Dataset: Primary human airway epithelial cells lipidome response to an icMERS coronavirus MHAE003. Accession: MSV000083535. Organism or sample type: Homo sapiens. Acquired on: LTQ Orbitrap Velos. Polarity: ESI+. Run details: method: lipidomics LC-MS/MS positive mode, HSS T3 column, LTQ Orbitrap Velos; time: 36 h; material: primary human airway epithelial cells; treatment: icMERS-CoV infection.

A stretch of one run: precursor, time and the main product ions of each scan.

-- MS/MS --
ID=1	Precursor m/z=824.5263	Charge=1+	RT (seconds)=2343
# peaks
1) 184.114 | 0.42
2) 639.786 | 0.27
3) 711.699 | 0.28
4) 712.819 | 0.35
5) 737.772 | 0.20
6) 764.804 | 0.21
7) 765.839 | 0.88
8) 781.791 | 0.25
9) 806.791 | 1.00
10) 807.781 | 0.21

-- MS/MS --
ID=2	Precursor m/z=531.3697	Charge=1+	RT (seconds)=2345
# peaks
1) 213.244 | 0.19
2) 223.242 | 0.14
3) 387.210 | 0.14
4) 459.461 | 0.20
5) 475.516 | 1.00
6) 485.854 | 0.14
7) 493.574 | 0.30
8) 496.002 | 0.13
9) 512.701 | 0.33
10) 513.675 | 0.72

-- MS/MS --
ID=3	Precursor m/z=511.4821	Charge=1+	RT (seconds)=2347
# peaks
1) 140.158 | 0.30
2) 213.183 | 0.23
3) 455.403 | 0.11
4) 465.672 | 0.02
5) 466.524 | 0.05
6) 476.814 | 0.02
7) 477.652 | 0.22
8) 478.670 | 0.17
9) 494.665 | 1.00
10) 495.585 | 0.02

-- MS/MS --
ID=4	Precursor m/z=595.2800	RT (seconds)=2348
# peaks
1) 239.248 | 0.27
2) 322.083 | 0.20
3) 534.750 | 0.03
4) 535.632 | 0.04
5) 537.584 | 0.03
6) 539.546 | 0.06
7) 549.663 | 0.03
8) 550.686 | 0.03
9) 576.610 | 0.14
10) 578.225 | 1.00

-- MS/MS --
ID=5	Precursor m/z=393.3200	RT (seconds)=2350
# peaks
1) 97.101 | 0.02
2) 109.101 | 0.05
3) 123.117 | 0.03
4) 201.163 | 0.03
5) 215.179 | 0.03
6) 253.195 | 0.21
7) 309.257 | 1.00
8) 337.252 | 0.02
9) 365.320 | 0.11
10) 376.259 | 0.02

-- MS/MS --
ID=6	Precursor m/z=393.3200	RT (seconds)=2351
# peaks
1) 123.159 | 0.01
2) 253.319 | 0.02
3) 281.290 | 0.04
4) 309.374 | 1.00
5) 310.300 | 0.03
6) 337.410 | 0.05
7) 365.396 | 0.72
8) 366.444 | 0.01
9) 374.406 | 0.01
10) 376.399 | 0.13

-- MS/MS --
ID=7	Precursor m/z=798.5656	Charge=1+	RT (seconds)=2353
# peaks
1) 184.171 | 1.00
2) 409.457 | 0.04
3) 516.479 | 0.05
4) 522.671 | 0.04
5) 615.648 | 0.05
6) 657.707 | 0.06
7) 686.791 | 0.03
8) 739.746 | 0.16
9) 764.825 | 0.07
10) 780.805 | 0.61

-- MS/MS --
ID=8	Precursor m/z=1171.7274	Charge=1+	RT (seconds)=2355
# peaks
1) 386.344 | 0.40
2) 843.671 | 0.54
3) 959.825 | 0.39
4) 1031.816 | 0.72
5) 1079.553 | 0.39
6) 1086.900 | 0.77
7) 1112.331 | 0.40
8) 1124.212 | 0.48
9) 1154.248 | 0.98
10) 1163.200 | 1.00

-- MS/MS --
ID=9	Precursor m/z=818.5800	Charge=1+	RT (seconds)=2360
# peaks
1) 184.157 | 0.08
2) 633.839 | 0.27
3) 677.742 | 0.07
4) 704.640 | 0.21
5) 706.724 | 0.05
6) 759.644 | 0.07
7) 782.849 | 0.06
8) 784.847 | 0.15
9) 800.780 | 1.00
10) 801.896 | 0.06

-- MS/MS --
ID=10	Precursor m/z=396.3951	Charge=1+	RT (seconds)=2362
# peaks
1) 130.127 | 0.19
2) 155.204 | 0.09
3) 171.145 | 0.09
4) 232.255 | 0.08
5) 294.808 | 0.10
6) 319.177 | 0.07
7) 350.368 | 0.65
8) 351.406 | 0.11
9) 363.891 | 0.10
10) 379.413 | 1.00

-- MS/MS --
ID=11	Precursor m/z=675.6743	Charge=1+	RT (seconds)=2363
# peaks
1) 138.128 | 0.11
2) 151.044 | 0.06
3) 184.073 | 1.00
4) 185.076 | 0.12
5) 189.218 | 0.05
6) 212.227 | 0.05
7) 321.317 | 0.11
8) 338.342 | 0.18
9) 563.420 | 0.08
10) 649.755 | 0.06

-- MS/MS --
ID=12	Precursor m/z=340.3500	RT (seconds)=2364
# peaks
1) 111.099 | 0.50
2) 142.080 | 0.45
3) 153.174 | 0.43
4) 164.195 | 0.51
5) 178.213 | 0.63
6) 194.227 | 0.42
7) 199.243 | 0.83
8) 219.258 | 0.46
9) 227.272 | 0.98
10) 283.348 | 1.00

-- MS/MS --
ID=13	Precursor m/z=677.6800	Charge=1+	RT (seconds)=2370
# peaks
1) 341.370 | 0.22
2) 545.703 | 0.11
3) 553.614 | 0.49
4) 601.709 | 0.12
5) 603.690 | 0.11
6) 617.588 | 0.16
7) 619.690 | 0.34
8) 621.686 | 0.34
9) 659.714 | 1.00
10) 660.728 | 0.21

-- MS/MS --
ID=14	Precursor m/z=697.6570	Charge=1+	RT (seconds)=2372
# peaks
1) 585.846 | 0.17
2) 599.760 | 0.95
3) 600.699 | 0.38
4) 621.719 | 0.21
5) 623.798 | 0.28
6) 637.788 | 0.75
7) 638.690 | 0.53
8) 639.952 | 0.30
9) 679.730 | 1.00
10) 680.702 | 0.78

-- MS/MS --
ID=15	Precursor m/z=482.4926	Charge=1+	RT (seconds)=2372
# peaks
1) 169.154 | 0.52
2) 419.329 | 0.11
3) 422.495 | 0.09
4) 423.512 | 0.08
5) 425.674 | 0.12
6) 426.699 | 0.10
7) 434.671 | 0.19
8) 435.692 | 0.14
9) 445.653 | 0.14
10) 465.539 | 1.00

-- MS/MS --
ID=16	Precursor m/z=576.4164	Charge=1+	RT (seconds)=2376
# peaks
1) 476.544 | 0.19
2) 489.557 | 0.19
3) 516.606 | 0.17
4) 517.606 | 0.11
5) 518.544 | 0.12
6) 519.588 | 0.15
7) 531.507 | 0.18
8) 557.667 | 0.59
9) 558.638 | 1.00
10) 559.550 | 0.27

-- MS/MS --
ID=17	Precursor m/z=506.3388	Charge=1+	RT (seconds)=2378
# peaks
1) 373.432 | 0.13
2) 394.457 | 0.06
3) 446.468 | 0.10
4) 463.791 | 0.04
5) 470.792 | 0.07
6) 474.666 | 0.07
7) 478.556 | 0.06
8) 487.650 | 0.11
9) 488.574 | 1.00
10) 489.489 | 0.17

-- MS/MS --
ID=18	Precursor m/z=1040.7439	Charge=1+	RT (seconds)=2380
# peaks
1) 228.202 | 0.15
2) 255.957 | 0.49
3) 387.433 | 0.10
4) 487.499 | 0.08
5) 515.551 | 0.13
6) 531.551 | 0.09
7) 559.593 | 0.12
8) 797.865 | 0.10
9) 1022.840 | 0.18
10) 1023.976 | 1.00

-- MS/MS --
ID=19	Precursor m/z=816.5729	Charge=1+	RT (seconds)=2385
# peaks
1) 631.812 | 0.16
2) 657.950 | 0.01
3) 662.685 | 0.08
4) 675.700 | 0.02
5) 702.739 | 0.06
6) 780.822 | 0.18
7) 782.835 | 0.41
8) 783.785 | 0.01
9) 798.817 | 1.00
10) 799.822 | 0.05

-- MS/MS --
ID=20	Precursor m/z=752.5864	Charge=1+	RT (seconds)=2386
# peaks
1) 227.247 | 1.00
2) 227.969 | 0.14
3) 271.339 | 0.02
4) 611.682 | 0.01
5) 734.948 | 0.02
6) 735.806 | 0.04

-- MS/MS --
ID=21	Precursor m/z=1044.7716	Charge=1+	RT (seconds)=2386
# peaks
1) 133.086 | 0.01
2) 227.200 | 0.97
3) 228.204 | 0.01
4) 255.232 | 1.00
5) 256.234 | 0.02

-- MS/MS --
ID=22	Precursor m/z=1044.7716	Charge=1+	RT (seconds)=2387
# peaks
1) 228.054 | 0.30
2) 359.401 | 0.41
3) 387.450 | 0.43
4) 773.818 | 0.10
5) 817.798 | 0.11
6) 959.823 | 0.15
7) 986.035 | 0.10
8) 1026.526 | 0.34
9) 1027.470 | 0.29
10) 1028.127 | 1.00

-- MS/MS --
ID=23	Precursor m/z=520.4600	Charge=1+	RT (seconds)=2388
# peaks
1) 252.301 | 0.48
2) 463.670 | 0.50
3) 502.578 | 1.00

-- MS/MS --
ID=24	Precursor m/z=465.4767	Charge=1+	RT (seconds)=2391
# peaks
1) 140.160 | 0.93
2) 311.376 | 0.02
3) 365.448 | 0.03
4) 392.478 | 0.02
5) 409.464 | 0.53
6) 420.466 | 0.61
7) 429.521 | 0.06
8) 433.425 | 0.03
9) 447.531 | 1.00
10) 448.343 | 0.11

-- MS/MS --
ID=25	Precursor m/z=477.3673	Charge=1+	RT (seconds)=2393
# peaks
1) 193.224 | 0.08
2) 207.265 | 0.07
3) 209.248 | 0.13
4) 251.315 | 0.07
5) 393.476 | 0.10
6) 401.480 | 0.17
7) 419.496 | 0.20
8) 421.423 | 1.00
9) 458.665 | 0.34
10) 460.523 | 0.34

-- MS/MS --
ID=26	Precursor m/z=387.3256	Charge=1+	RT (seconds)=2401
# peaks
1) 173.121 | 0.08
2) 201.166 | 1.00
3) 201.837 | 0.11
4) 331.308 | 0.02
5) 352.408 | 0.03
6) 369.440 | 0.07

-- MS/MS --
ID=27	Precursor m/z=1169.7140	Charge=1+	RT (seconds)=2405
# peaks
1) 536.759 | 0.74
2) 789.849 | 0.91
3) 839.262 | 0.72
4) 843.471 | 0.65
5) 879.028 | 1.00
6) 959.930 | 0.81
7) 1069.264 | 0.62
8) 1100.057 | 0.69
9) 1152.165 | 0.76
10) 1153.243 | 0.93

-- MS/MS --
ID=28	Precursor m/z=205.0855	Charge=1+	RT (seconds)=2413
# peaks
1) 121.163 | 0.13
2) 135.155 | 0.40
3) 145.137 | 0.12
4) 146.191 | 0.13
5) 147.091 | 0.18
6) 148.169 | 0.20
7) 149.148 | 1.00
8) 152.137 | 0.04
9) 164.130 | 0.22
10) 177.172 | 0.08

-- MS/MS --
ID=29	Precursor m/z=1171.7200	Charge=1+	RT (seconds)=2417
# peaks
1) 639.805 | 0.45
2) 663.474 | 0.51
3) 691.292 | 0.46
4) 712.675 | 0.46
5) 825.196 | 0.75
6) 879.611 | 0.57
7) 912.115 | 0.50
8) 1010.448 | 0.58
9) 1084.228 | 0.64
10) 1154.230 | 1.00

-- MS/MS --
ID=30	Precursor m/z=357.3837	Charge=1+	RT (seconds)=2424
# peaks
1) 100.112 | 0.92
2) 184.206 | 0.98
3) 212.236 | 0.94
4) 240.268 | 0.55
5) 296.331 | 0.96
6) 301.328 | 0.97
7) 312.324 | 0.68
8) 326.342 | 0.83
9) 327.345 | 0.90
10) 338.377 | 1.00

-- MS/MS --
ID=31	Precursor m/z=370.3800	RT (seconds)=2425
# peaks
1) 113.144 | 0.09
2) 123.151 | 0.10
3) 195.157 | 0.17
4) 212.100 | 0.08
5) 295.202 | 0.15
6) 296.247 | 0.09
7) 329.111 | 1.00
8) 343.266 | 0.12
9) 353.408 | 0.74
10) 362.064 | 0.11

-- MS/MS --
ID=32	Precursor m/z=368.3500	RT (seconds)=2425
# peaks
1) 97.118 | 1.00
2) 109.130 | 0.65
3) 123.139 | 0.56
4) 195.198 | 0.20
5) 256.285 | 0.29
6) 306.153 | 0.21
7) 322.233 | 0.34
8) 324.751 | 0.40
9) 341.946 | 0.41

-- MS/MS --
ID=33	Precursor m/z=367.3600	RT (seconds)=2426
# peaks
1) 95.109 | 0.34
2) 149.176 | 0.44
3) 163.194 | 0.47
4) 199.237 | 0.24
5) 209.247 | 0.32
6) 255.294 | 0.83
7) 307.345 | 0.34
8) 309.356 | 0.43
9) 325.396 | 0.20
10) 350.432 | 1.00

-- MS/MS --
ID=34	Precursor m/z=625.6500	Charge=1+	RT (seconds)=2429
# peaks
1) 315.008 | 0.58
2) 507.494 | 0.12
3) 562.757 | 0.16
4) 565.711 | 0.45
5) 567.620 | 0.33
6) 569.604 | 0.86
7) 580.673 | 0.13
8) 589.620 | 0.12
9) 607.611 | 1.00
10) 608.587 | 0.25

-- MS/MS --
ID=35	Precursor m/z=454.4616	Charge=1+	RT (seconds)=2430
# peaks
1) 140.175 | 0.02
2) 239.275 | 0.12
3) 283.326 | 0.02
4) 328.402 | 0.02
5) 353.404 | 0.01
6) 368.450 | 0.01
7) 391.426 | 0.04
8) 419.453 | 0.04
9) 420.515 | 0.01
10) 437.485 | 1.00

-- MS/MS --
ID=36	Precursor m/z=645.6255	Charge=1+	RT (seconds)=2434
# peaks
1) 335.401 | 0.09
2) 532.598 | 0.26
3) 533.602 | 1.00
4) 542.781 | 0.24
5) 582.775 | 0.13
6) 589.653 | 0.10
7) 598.732 | 0.42
8) 627.730 | 0.21
9) 628.683 | 0.14
10) 630.736 | 0.14

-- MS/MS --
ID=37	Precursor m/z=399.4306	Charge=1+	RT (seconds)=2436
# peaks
1) 191.200 | 0.23
2) 231.200 | 0.33
3) 232.248 | 0.49
4) 256.299 | 0.17
5) 273.327 | 0.19
6) 274.319 | 0.20
7) 299.308 | 0.18
8) 300.306 | 0.24
9) 382.417 | 1.00
10) 383.389 | 0.57

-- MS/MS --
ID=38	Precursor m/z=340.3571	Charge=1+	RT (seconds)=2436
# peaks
1) 85.112 | 0.73
2) 113.143 | 0.34
3) 127.128 | 0.22
4) 141.148 | 0.29
5) 169.103 | 0.54
6) 225.279 | 0.35
7) 240.285 | 0.16
8) 256.272 | 0.18
9) 280.326 | 1.00
10) 295.224 | 0.20

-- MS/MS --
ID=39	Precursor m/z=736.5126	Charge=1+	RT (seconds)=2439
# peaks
1) 184.121 | 0.16
2) 595.687 | 0.32
3) 621.586 | 0.14
4) 673.726 | 0.15
5) 676.503 | 0.15
6) 677.695 | 0.28
7) 678.965 | 0.11
8) 700.751 | 0.12
9) 718.731 | 1.00
10) 719.700 | 0.39

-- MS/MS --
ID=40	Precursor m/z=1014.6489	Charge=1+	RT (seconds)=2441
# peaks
1) 510.805 | 0.15
2) 528.666 | 1.00
3) 529.509 | 0.03
4) 690.257 | 0.11
5) 690.893 | 0.22
6) 834.712 | 0.04
7) 852.310 | 0.11
8) 852.938 | 0.46
9) 996.776 | 0.20
10) 997.872 | 0.13

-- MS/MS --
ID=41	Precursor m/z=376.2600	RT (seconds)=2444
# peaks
1) 109.083 | 0.04
2) 274.343 | 0.05
3) 293.365 | 0.16
4) 302.348 | 0.07
5) 316.290 | 0.05
6) 340.410 | 0.08
7) 341.688 | 0.04
8) 358.393 | 1.00
9) 359.396 | 0.17
10) 367.972 | 0.05

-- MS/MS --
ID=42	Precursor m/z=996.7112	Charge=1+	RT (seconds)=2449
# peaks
1) 227.262 | 0.62
2) 255.268 | 1.00
3) 255.913 | 0.08
4) 387.403 | 0.03
5) 487.452 | 0.03
6) 515.505 | 0.04
7) 531.573 | 0.03
8) 559.573 | 0.03
9) 979.348 | 0.05
10) 979.987 | 0.21

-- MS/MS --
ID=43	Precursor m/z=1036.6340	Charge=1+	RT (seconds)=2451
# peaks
1) 874.919 | 1.00
2) 875.913 | 0.21

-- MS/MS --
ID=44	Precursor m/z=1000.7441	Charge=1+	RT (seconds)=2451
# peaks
1) 95.086 | 0.02
2) 109.101 | 0.01
3) 133.086 | 0.01
4) 227.200 | 0.95
5) 255.232 | 1.00

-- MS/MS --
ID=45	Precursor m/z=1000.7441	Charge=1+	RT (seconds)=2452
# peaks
1) 227.260 | 0.61
2) 255.316 | 1.00
3) 256.183 | 0.05
4) 271.290 | 0.03
5) 299.335 | 0.04
6) 359.413 | 0.06
7) 387.411 | 0.05
8) 838.730 | 0.02
9) 982.822 | 0.03
10) 984.071 | 0.13

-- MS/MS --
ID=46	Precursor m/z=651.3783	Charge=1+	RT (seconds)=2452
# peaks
1) 184.073 | 0.07
2) 185.077 | 0.02
3) 389.151 | 0.01
4) 455.162 | 0.01
5) 483.193 | 0.15
6) 511.224 | 0.03
7) 539.255 | 1.00
8) 595.318 | 0.38
9) 651.381 | 0.07

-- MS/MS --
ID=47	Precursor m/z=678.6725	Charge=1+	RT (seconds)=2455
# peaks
1) 100.112 | 0.02
2) 121.065 | 0.02
3) 133.086 | 0.05
4) 184.073 | 1.00
5) 185.077 | 0.23
6) 186.078 | 0.10
7) 233.852 | 0.02
8) 247.202 | 0.02
9) 291.233 | 0.03
10) 312.324 | 0.05

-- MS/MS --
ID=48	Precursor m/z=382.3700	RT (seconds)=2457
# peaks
1) 111.131 | 0.24
2) 115.141 | 0.13
3) 137.178 | 0.11
4) 311.301 | 0.92
5) 319.332 | 0.09
6) 363.862 | 1.00
7) 365.395 | 0.78
8) 366.225 | 0.08

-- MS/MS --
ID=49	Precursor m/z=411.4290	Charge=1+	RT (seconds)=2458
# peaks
1) 127.046 | 0.15
2) 217.209 | 0.26
3) 298.700 | 0.16
4) 350.888 | 0.19
5) 352.736 | 0.22
6) 353.769 | 0.33
7) 354.815 | 0.41
8) 382.707 | 0.37
9) 392.677 | 1.00
10) 395.383 | 0.18

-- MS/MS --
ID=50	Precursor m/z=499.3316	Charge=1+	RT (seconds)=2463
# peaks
1) 387.208 | 0.13
2) 443.271 | 1.00
3) 499.333 | 0.18

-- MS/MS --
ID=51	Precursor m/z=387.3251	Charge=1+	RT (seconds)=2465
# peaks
1) 173.187 | 0.08
2) 201.158 | 1.00
3) 202.010 | 0.04
4) 219.164 | 0.08
5) 331.203 | 0.04

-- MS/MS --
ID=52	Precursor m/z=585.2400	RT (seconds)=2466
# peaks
1) 211.265 | 0.21
2) 340.137 | 0.16
3) 475.463 | 0.03
4) 527.657 | 0.02
5) 528.569 | 0.02
6) 529.578 | 0.07
7) 539.618 | 0.02
8) 566.567 | 0.12
9) 567.728 | 0.31
10) 568.385 | 1.00

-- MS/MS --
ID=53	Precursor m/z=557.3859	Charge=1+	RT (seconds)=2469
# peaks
1) 445.529 | 0.07
2) 483.425 | 0.06
3) 499.670 | 0.08
4) 501.526 | 1.00
5) 502.194 | 0.05
6) 521.451 | 0.04
7) 538.752 | 0.27
8) 539.691 | 0.56
9) 540.706 | 0.10
10) 549.065 | 0.06

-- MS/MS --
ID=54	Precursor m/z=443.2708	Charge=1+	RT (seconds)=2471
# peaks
1) 275.323 | 0.01
2) 317.331 | 0.01
3) 331.279 | 0.02
4) 386.680 | 0.03
5) 387.336 | 1.00
6) 388.422 | 0.02
7) 426.483 | 0.03

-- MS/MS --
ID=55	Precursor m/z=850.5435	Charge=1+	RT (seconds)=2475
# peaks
1) 566.262 | 0.18
2) 665.769 | 0.55
3) 709.863 | 0.18
4) 763.668 | 0.82
5) 765.636 | 0.12
6) 790.902 | 0.16
7) 791.797 | 0.41
8) 792.866 | 0.15
9) 832.805 | 1.00
10) 833.883 | 0.15

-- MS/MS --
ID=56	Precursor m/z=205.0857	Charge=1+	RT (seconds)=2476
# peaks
1) 123.144 | 0.22
2) 135.150 | 1.00
3) 145.192 | 0.13
4) 149.188 | 0.94
5) 161.166 | 0.49
6) 163.142 | 0.51
7) 164.000 | 0.17
8) 177.203 | 0.16
9) 187.218 | 0.49
10) 188.192 | 0.88

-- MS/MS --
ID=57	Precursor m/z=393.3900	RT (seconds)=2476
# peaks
1) 125.164 | 0.05
2) 141.120 | 0.05
3) 149.136 | 0.05
4) 151.196 | 0.10
5) 155.123 | 0.05
6) 179.174 | 0.03
7) 239.300 | 0.07
8) 249.226 | 0.07
9) 281.353 | 0.10
10) 376.440 | 1.00

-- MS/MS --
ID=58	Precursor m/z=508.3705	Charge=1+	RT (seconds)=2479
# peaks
1) 183.221 | 0.08
2) 193.233 | 0.06
3) 315.047 | 1.00
4) 410.657 | 0.06
5) 434.450 | 0.05
6) 452.542 | 0.07
7) 460.548 | 0.05
8) 463.523 | 0.06
9) 472.025 | 0.05
10) 472.726 | 0.40

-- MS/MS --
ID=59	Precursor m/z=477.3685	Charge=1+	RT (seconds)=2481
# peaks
1) 309.374 | 0.10
2) 335.352 | 0.10
3) 393.466 | 0.09
4) 419.475 | 0.28
5) 421.437 | 1.00
6) 431.483 | 0.21
7) 432.510 | 0.11
8) 441.498 | 0.32
9) 447.549 | 0.09
10) 460.480 | 0.54

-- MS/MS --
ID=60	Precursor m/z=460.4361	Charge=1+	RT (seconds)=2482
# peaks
1) 113.053 | 0.23
2) 131.065 | 1.00
3) 146.190 | 0.06
4) 153.137 | 0.05
5) 205.168 | 0.05
6) 404.341 | 0.09
7) 415.497 | 0.06
8) 424.245 | 0.05
9) 442.515 | 0.30
10) 443.440 | 0.10
